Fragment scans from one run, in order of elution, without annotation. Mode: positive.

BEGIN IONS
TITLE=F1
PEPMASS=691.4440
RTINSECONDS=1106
124.007 62
125.098 56
150.144 54
207.130 53
226.066 49
226.953 51
232.989 56
234.999 62
271.252 67
311.290 53
337.230 53
339.368 50
347.089 51
357.205 100
376.324 54
381.314 63
392.167 54
397.358 49
423.259 50
440.290 49
524.390 49
539.353 54
547.463 50
547.501 64
558.161 56
560.981 56
578.348 86
596.374 49
642.428 54
642.584 54
643.892 60
647.558 49
650.880 50
666.706 58
687.962 62
688.580 62
END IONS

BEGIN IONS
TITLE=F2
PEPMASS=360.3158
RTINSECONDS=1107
66.027 62
124.118 48
150.000 62
153.854 44
158.961 95
179.821 58
210.150 46
215.034 56
226.948 100
234.883 62
265.242 44
281.029 53
290.225 56
301.130 44
302.148 62
305.162 47
340.176 44
340.293 67
358.201 67
358.250 58
END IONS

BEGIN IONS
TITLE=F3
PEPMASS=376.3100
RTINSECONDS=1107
149.024 68
157.100 68
163.193 53
171.113 100
189.201 97
218.068 56
226.816 67
226.959 55
251.177 91
253.184 83
255.228 82
290.022 71
306.162 56
307.172 71
331.241 62
332.975 88
339.226 53
358.341 56
361.327 53
374.170 65
END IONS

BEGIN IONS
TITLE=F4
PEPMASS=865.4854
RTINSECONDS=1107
94.072 7
191.990 9
226.951 10
227.124 7
317.924 6
363.343 7
377.315 7
378.336 6
379.285 7
381.260 6
404.382 7
435.223 8
444.867 7
449.371 7
455.321 10
456.330 6
457.321 6
479.355 6
519.291 21
524.389 6
525.463 8
526.370 8
531.526 7
566.872 6
621.203 7
660.821 6
711.563 6
735.540 8
797.519 100
798.524 47
799.515 11
802.521 6
819.494 9
820.488 7
862.488 6
863.749 6
END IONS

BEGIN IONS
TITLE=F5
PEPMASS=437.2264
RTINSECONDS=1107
88.121 46
97.046 41
100.077 42
127.114 63
155.126 54
161.130 39
163.071 42
177.167 43
203.188 55
222.968 43
235.021 48
262.229 41
263.166 54
301.291 43
305.072 55
335.238 40
336.153 47
339.342 28
341.304 38
345.235 39
351.143 51
357.351 27
357.414 60
358.355 45
369.358 43
371.167 61
375.357 38
385.298 48
395.110 51
399.303 46
411.978 55
421.365 33
435.304 45
435.360 100
END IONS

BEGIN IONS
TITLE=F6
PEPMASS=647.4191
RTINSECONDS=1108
107.865 48
159.968 61
173.095 85
174.938 53
182.056 61
197.968 57
217.102 70
253.071 52
304.975 59
308.192 48
309.178 67
309.214 51
313.170 65
319.314 52
362.929 57
422.030 49
442.884 57
448.364 48
473.924 53
481.258 57
490.872 48
496.098 52
497.305 52
509.492 59
510.116 52
511.101 48
522.239 52
572.169 49
580.416 62
587.481 51
614.363 81
623.384 56
631.616 49
643.471 54
644.543 54
645.439 100
END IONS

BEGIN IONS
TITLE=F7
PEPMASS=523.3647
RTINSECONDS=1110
103.981 53
135.025 56
142.941 51
158.964 44
173.073 84
184.062 56
184.884 55
207.165 62
209.870 46
216.935 56
225.029 67
265.952 52
266.858 45
274.306 75
286.844 45
300.904 55
306.934 46
320.875 46
325.259 46
338.346 59
365.390 54
368.398 47
426.452 46
433.327 51
451.233 47
455.306 100
463.347 67
464.349 52
481.348 52
485.388 52
493.843 60
503.429 51
504.104 46
520.329 46
521.300 49
521.357 74
END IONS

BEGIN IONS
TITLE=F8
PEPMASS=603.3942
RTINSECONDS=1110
157.083 48
158.963 43
173.076 71
174.086 62
192.169 46
226.948 57
234.990 54
261.125 51
263.080 60
265.141 43
265.978 56
267.154 61
310.912 68
333.954 43
362.918 55
373.216 43
374.174 49
377.303 46
401.934 47
434.314 49
447.274 45
451.461 44
455.279 51
460.984 52
465.001 54
535.456 64
537.357 43
539.339 46
545.436 46
557.405 47
559.437 52
566.431 45
586.510 49
600.499 100
601.450 44
601.543 51
END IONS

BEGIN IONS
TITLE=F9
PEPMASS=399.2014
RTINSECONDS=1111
83.985 49
129.980 42
135.115 31
147.000 50
163.150 41
212.203 32
219.212 39
225.101 32
261.134 34
265.969 64
275.269 32
281.690 33
303.298 34
317.285 38
321.317 27
322.318 35
323.266 45
329.237 41
332.252 35
338.291 32
338.339 100
339.344 95
357.147 44
361.338 42
396.270 37
397.167 43
397.309 54
END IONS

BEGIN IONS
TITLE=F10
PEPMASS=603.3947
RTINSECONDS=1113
59.916 47
114.134 41
173.079 100
174.088 39
181.017 40
197.982 43
199.126 43
226.965 51
228.175 45
235.811 39
253.878 38
270.276 43
317.849 53
348.080 44
376.317 44
399.199 40
461.291 39
467.782 44
469.916 41
491.162 38
533.831 46
539.364 38
545.424 50
552.141 44
559.352 48
561.010 38
571.682 42
576.618 41
582.583 47
584.584 43
585.467 42
585.503 42
600.386 75
600.489 41
601.351 50
601.476 54
END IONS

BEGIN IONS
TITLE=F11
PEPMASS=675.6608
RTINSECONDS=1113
107.089 7
109.100 6
114.128 7
135.133 6
136.963 6
163.150 6
167.142 6
173.076 7
177.157 7
184.165 11
194.999 7
197.971 8
200.959 6
213.004 6
217.087 6
223.202 6
226.949 6
231.897 7
233.184 6
265.131 6
337.133 9
338.342 100
339.229 6
339.345 50
371.180 6
401.942 6
427.114 6
456.329 8
469.934 7
470.955 6
523.372 8
602.417 8
642.434 10
643.911 7
672.479 8
673.486 6
END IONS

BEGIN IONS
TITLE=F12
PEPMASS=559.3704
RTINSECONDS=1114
200.961 54
217.102 58
221.108 72
221.159 64
224.087 61
226.953 54
263.184 51
284.291 57
337.274 64
349.054 54
359.732 61
374.335 61
388.138 57
415.406 78
475.401 57
502.130 51
502.371 51
521.178 59
549.175 68
556.341 100
557.148 77
557.298 62
557.518 67
END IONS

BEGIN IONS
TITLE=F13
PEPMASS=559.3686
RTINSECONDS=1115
119.976 44
161.128 40
188.900 49
200.953 58
226.952 60
229.202 40
263.158 50
321.969 40
355.284 58
357.150 100
380.232 48
404.174 59
422.860 40
435.315 42
513.368 56
514.363 47
521.252 39
526.331 43
539.401 47
555.838 44
556.382 44
557.406 56
END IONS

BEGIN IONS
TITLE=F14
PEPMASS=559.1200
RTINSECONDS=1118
133.098 67
149.061 83
226.954 70
294.939 62
357.067 75
359.097 75
374.110 78
407.959 68
419.301 62
422.867 65
430.770 70
437.163 80
439.246 100
443.683 63
456.328 78
464.807 68
474.247 62
486.518 78
486.953 65
489.068 97
489.336 72
493.120 75
498.510 65
499.764 67
509.561 67
515.490 82
556.355 73
556.629 97
557.454 65
END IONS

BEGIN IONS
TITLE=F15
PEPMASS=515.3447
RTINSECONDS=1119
147.060 7
158.962 9
161.023 9
168.080 9
171.029 7
197.151 8
212.110 6
224.024 7
226.955 16
227.955 9
239.096 7
242.917 9
264.927 8
281.047 6
338.734 9
351.187 7
365.336 11
397.304 7
412.042 9
413.380 7
437.205 7
451.318 16
452.002 7
455.300 7
458.358 8
471.408 9
472.247 7
474.486 8
495.400 8
503.085 7
509.821 7
511.827 9
513.368 5
513.413 6
513.820 7
515.352 100
END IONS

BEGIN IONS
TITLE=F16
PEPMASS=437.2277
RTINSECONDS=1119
113.078 30
135.073 43
155.130 32
161.142 36
181.186 31
184.884 42
217.107 33
231.179 32
233.184 34
241.171 39
244.098 32
263.245 35
283.255 48
287.191 37
297.303 36
301.141 35
315.151 34
321.857 42
331.269 36
340.335 30
342.337 38
357.154 47
357.354 100
364.705 40
369.267 30
371.166 29
375.344 36
379.284 34
399.378 30
405.270 40
413.392 34
414.408 31
421.162 39
421.349 58
435.265 41
435.362 93
END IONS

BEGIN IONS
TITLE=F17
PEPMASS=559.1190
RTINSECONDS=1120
143.064 97
226.941 72
281.265 71
284.935 98
303.162 79
317.930 67
335.178 67
373.084 62
376.305 90
423.202 79
423.361 83
426.003 74
447.687 66
448.681 69
456.294 69
458.315 72
471.814 64
473.406 72
481.299 64
485.311 71
487.436 74
489.309 64
511.021 83
522.352 67
526.313 100
550.307 84
550.474 72
557.174 66
557.358 71
END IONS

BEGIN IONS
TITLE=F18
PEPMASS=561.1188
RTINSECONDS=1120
150.061 4
187.093 5
188.831 6
208.901 4
227.955 5
264.868 4
287.194 3
303.848 5
320.262 3
334.246 3
375.332 4
384.706 5
393.820 4
401.356 4
419.203 4
424.816 4
426.845 4
432.858 4
451.219 5
459.283 4
460.239 4
462.008 4
493.304 5
510.522 4
513.363 4
531.390 5
533.301 4
540.925 4
549.406 4
557.526 4
558.558 4
559.131 100
559.302 5
559.382 48
END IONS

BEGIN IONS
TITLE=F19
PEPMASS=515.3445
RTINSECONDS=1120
170.210 66
173.136 60
221.913 68
226.953 65
232.130 57
261.211 55
264.933 71
298.133 69
309.978 100
311.940 82
353.002 92
362.913 63
367.057 60
382.352 57
398.972 62
414.386 92
414.428 65
437.687 55
442.426 65
451.312 92
454.272 54
455.314 74
457.344 60
469.349 71
471.321 57
484.877 54
493.850 65
503.102 65
512.385 54
513.386 45
513.756 85
END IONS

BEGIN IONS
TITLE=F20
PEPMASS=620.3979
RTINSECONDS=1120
148.832 9
173.073 11
226.950 10
243.939 9
261.120 9
263.247 9
275.234 10
298.921 10
311.291 12
320.875 11
333.930 13
416.875 12
420.198 10
451.311 10
469.344 10
472.432 12
473.363 10
505.283 10
553.229 9
559.153 10
576.955 9
584.336 13
597.365 12
606.815 15
617.113 10
617.429 31
617.502 12
617.545 9
618.145 19
618.344 10
618.430 14
618.500 9
618.540 9
618.609 10
618.753 10
620.407 100
END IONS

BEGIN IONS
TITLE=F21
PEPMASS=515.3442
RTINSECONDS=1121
128.148 26
153.073 34
173.078 32
203.821 25
220.967 28
226.953 26
281.052 31
299.070 31
300.963 32
304.262 26
308.932 26
353.164 28
374.031 28
377.245 25
393.356 24
413.029 34
421.346 26
435.995 28
447.891 28
451.317 100
455.294 24
464.859 26
469.342 33
470.355 30
473.239 26
484.449 31
494.462 24
494.949 27
495.476 28
498.889 28
499.699 29
503.479 24
511.054 24
511.311 27
513.294 47
513.365 38
END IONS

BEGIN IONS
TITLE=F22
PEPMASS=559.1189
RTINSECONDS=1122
129.991 62
146.094 63
216.932 57
313.254 57
334.124 59
352.898 98
357.162 71
375.249 71
385.242 65
417.173 68
419.001 81
421.150 83
424.371 65
427.254 65
437.177 70
443.341 62
474.300 70
493.158 63
517.432 81
524.218 65
525.335 76
543.481 75
546.362 59
548.303 59
556.194 89
556.377 62
557.170 38
557.382 100
557.449 46
557.489 51
END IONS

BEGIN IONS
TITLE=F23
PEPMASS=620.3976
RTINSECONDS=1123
106.085 65
173.080 43
177.048 57
205.065 47
222.235 52
226.949 87
257.970 46
263.239 47
265.258 59
265.962 41
288.147 41
289.152 52
291.155 41
305.319 45
323.235 48
333.953 56
362.930 50
364.205 50
413.325 50
442.315 63
482.879 66
485.941 63
507.323 45
510.489 45
553.452 63
573.383 43
577.356 47
578.461 50
593.299 43
603.523 61
615.315 51
617.420 100
617.801 51
618.124 93
618.432 71
618.574 70
END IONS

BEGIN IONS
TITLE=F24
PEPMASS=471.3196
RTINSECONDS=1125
107.085 66
155.108 74
161.132 66
172.106 72
184.881 61
200.942 75
220.000 62
238.075 66
245.965 80
257.132 75
265.970 77
266.968 84
288.167 100
289.865 67
333.938 61
343.214 72
350.192 85
358.329 70
359.219 61
367.840 93
371.211 70
395.371 70
405.126 62
413.372 61
431.274 70
433.285 62
468.333 64
468.996 74
469.251 57
469.316 57
469.363 72
END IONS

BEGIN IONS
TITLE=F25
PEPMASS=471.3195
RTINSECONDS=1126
129.986 5
133.061 5
179.140 5
226.950 6
243.144 6
255.064 5
265.958 14
326.019 5
344.353 5
344.664 6
349.659 6
384.753 5
401.236 7
413.382 4
414.390 6
422.669 6
424.664 5
427.263 4
428.858 5
429.301 5
450.314 5
468.465 7
469.267 5
469.309 7
469.343 4
471.324 100
END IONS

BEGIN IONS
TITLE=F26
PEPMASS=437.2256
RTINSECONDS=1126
129.109 34
149.024 36
161.132 48
164.078 45
218.108 39
281.264 31
295.178 36
300.274 29
300.956 38
301.991 36
315.154 29
321.321 31
339.356 32
345.100 31
350.411 30
357.364 66
358.359 58
367.164 30
368.251 34
371.169 55
372.165 45
374.442 48
381.317 40
382.896 39
395.235 37
410.297 41
421.353 37
434.254 31
434.756 38
435.302 63
435.355 100
END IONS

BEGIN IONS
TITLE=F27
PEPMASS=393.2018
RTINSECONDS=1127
132.076 22
216.922 18
235.145 18
240.214 29
271.107 18
277.744 18
284.301 18
284.334 19
306.899 30
323.763 22
341.163 22
341.788 20
361.421 22
366.262 21
375.182 27
376.297 20
376.332 22
385.425 19
391.115 19
391.178 21
391.228 25
391.319 100
END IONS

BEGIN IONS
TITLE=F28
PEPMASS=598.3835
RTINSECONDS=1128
58.057 25
144.075 41
158.965 31
216.925 25
217.089 28
226.947 100
228.951 22
314.282 24
336.305 26
358.046 22
359.754 38
362.909 21
362.937 29
371.229 26
427.278 24
441.184 29
460.282 42
461.290 27
462.133 33
497.333 24
500.325 25
530.286 24
553.000 24
555.118 22
556.361 26
566.904 24
571.019 25
595.278 20
595.358 26
595.421 21
595.516 25
595.902 24
596.269 18
596.365 26
596.414 31
END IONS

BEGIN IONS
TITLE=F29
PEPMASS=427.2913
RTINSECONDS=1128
97.095 30
148.127 35
158.967 27
159.116 24
161.140 31
177.122 29
183.846 25
203.120 33
222.125 24
226.952 100
231.210 33
239.146 33
243.089 24
247.222 27
249.225 34
250.046 24
259.039 29
261.215 35
294.927 26
294.961 31
301.146 24
323.216 28
357.146 36
362.922 26
367.332 19
372.859 26
385.294 24
394.233 31
419.388 32
425.212 24
425.253 31
425.318 22
425.383 24
END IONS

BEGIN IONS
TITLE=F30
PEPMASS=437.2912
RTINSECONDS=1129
109.923 47
127.148 60
134.037 45
141.164 51
146.025 51
189.026 81
193.100 68
203.183 58
207.871 51
217.101 56
236.883 47
239.189 62
239.990 51
275.201 47
301.291 55
307.235 51
316.896 50
319.093 54
333.335 58
337.143 65
339.334 47
357.321 55
358.351 56
369.944 59
371.159 68
405.905 54
407.193 49
421.368 100
422.700 56
426.765 58
431.788 56
434.273 47
435.161 53
435.277 47
435.362 82
435.414 50
END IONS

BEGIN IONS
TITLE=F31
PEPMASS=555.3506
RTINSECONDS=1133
121.051 43
141.967 48
158.966 36
173.076 44
184.887 51
195.141 68
210.996 40
216.920 47
269.211 41
284.916 46
351.221 44
352.958 46
362.929 37
382.956 56
403.202 37
414.190 46
425.300 60
437.318 43
439.343 50
441.862 38
443.915 45
455.311 43
495.356 100
496.352 68
506.269 50
511.437 49
521.446 41
528.702 55
529.409 59
552.552 40
553.226 60
553.355 63
END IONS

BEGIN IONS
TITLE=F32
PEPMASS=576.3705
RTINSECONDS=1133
87.050 59
137.133 54
173.074 66
173.131 47
203.052 49
226.945 92
236.983 66
245.225 52
249.109 54
265.170 56
311.263 48
371.165 58
372.161 53
376.066 57
376.225 57
409.344 52
421.371 59
440.948 53
441.293 56
442.310 52
450.276 66
488.290 52
500.869 53
507.399 56
508.371 63
509.440 48
510.397 51
520.488 51
531.452 58
536.257 75
539.863 56
547.716 56
573.357 52
573.394 92
573.479 63
574.392 100
END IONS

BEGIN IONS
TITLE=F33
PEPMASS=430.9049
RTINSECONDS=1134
88.922 6
109.103 6
112.031 6
141.124 6
149.023 12
158.966 21
159.962 6
169.101 5
173.071 6
176.852 8
184.892 7
188.802 7
189.163 8
223.281 6
226.867 6
226.952 100
227.951 12
232.216 6
239.241 6
245.164 6
252.877 6
270.264 5
289.064 5
294.937 5
300.294 5
335.858 6
336.259 7
348.359 5
362.942 5
369.263 6
369.312 6
383.339 6
411.397 6
419.209 6
428.306 36
429.310 18
END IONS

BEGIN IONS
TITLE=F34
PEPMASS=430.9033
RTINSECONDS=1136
135.118 8
158.961 16
175.055 9
178.965 7
226.951 100
266.170 7
276.166 7
276.984 8
294.943 5
311.288 11
311.323 6
312.047 7
337.323 8
349.170 7
362.922 13
375.212 6
383.145 7
389.341 8
428.301 20
429.327 10
END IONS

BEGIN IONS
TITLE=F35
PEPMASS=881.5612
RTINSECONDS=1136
69.007 8
99.879 8
171.796 8
217.104 100
218.112 20
226.951 19
252.179 8
258.101 8
261.145 7
270.975 8
285.152 8
329.238 12
333.165 9
337.839 8
362.935 13
391.287 7
394.878 8
398.315 11
399.018 8
427.276 7
440.242 8
452.334 8
459.222 8
469.309 9
473.145 8
495.350 8
531.238 8
556.355 8
561.291 7
563.136 8
575.273 8
600.882 9
607.251 8
607.903 7
810.396 7
869.754 8
END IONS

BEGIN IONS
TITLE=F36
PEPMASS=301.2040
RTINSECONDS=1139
133.082 53
192.141 36
210.117 53
226.125 41
256.143 40
261.127 43
272.275 40
281.158 40
283.174 32
285.126 39
294.180 50
299.272 100
END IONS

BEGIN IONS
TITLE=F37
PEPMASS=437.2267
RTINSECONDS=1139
128.058 8
149.024 8
159.001 10
160.070 7
216.825 11
217.089 10
217.115 9
219.949 9
296.194 7
297.934 7
301.212 22
321.160 8
321.317 8
339.359 7
347.236 10
357.351 14
358.359 5
359.349 7
367.126 8
369.201 9
371.159 9
372.155 7
385.151 7
389.377 7
395.310 7
398.379 7
421.321 6
434.283 7
434.362 9
435.163 12
435.218 8
435.304 8
435.345 11
437.231 100
END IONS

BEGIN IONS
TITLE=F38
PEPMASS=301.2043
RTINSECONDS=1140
128.918 64
130.855 71
137.952 78
150.066 97
152.185 85
174.028 69
177.114 93
219.182 68
232.091 75
249.212 66
255.157 59
258.244 63
259.259 71
272.923 90
281.111 76
283.175 100
287.150 73
299.179 64
END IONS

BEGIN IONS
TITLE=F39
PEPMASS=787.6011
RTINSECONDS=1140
130.832 3
158.970 5
158.989 4
183.821 4
184.073 8
184.889 4
194.835 4
221.173 7
225.184 4
243.082 4
249.746 4
267.772 3
301.138 6
301.210 100
302.212 22
303.218 6
319.220 4
372.189 3
372.277 4
408.300 6
409.307 3
414.270 3
417.302 3
479.319 4
596.359 3
697.519 3
700.486 3
721.480 3
752.580 3
783.584 5
784.567 6
784.603 4
784.718 4
785.568 4
785.611 5
785.672 4
END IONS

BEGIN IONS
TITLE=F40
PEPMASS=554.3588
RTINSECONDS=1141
97.107 22
110.107 26
124.118 22
150.139 21
168.984 26
173.076 41
221.170 21
227.139 21
253.240 25
300.030 24
301.210 100
336.258 22
336.773 21
370.356 24
424.293 23
451.236 26
451.333 21
465.325 34
468.370 33
474.728 22
503.410 23
509.375 35
509.915 26
510.149 21
510.398 87
511.397 52
514.997 22
517.127 25
519.837 27
527.422 31
528.413 92
529.422 28
534.464 21
551.612 26
552.340 22
552.498 21
END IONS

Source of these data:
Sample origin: Peltigera hymenina (lichen)
Acquired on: maXis
Preparation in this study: Lichen surface scraped with a needle, extracted with organic solvent (50:50 acetonitrile/water), analysed by UHPLC on a C18 column with Maxis Q-TOF, positive ESI, data-dependent MS/MS.
Material: lichen surface scrape
Extract: 50:50 acetonitrile/water
Method: UHPLC C18, Maxis Q-TOF, positive ESI
Dataset: Peltigera sp Lichen Average Surface Scrape
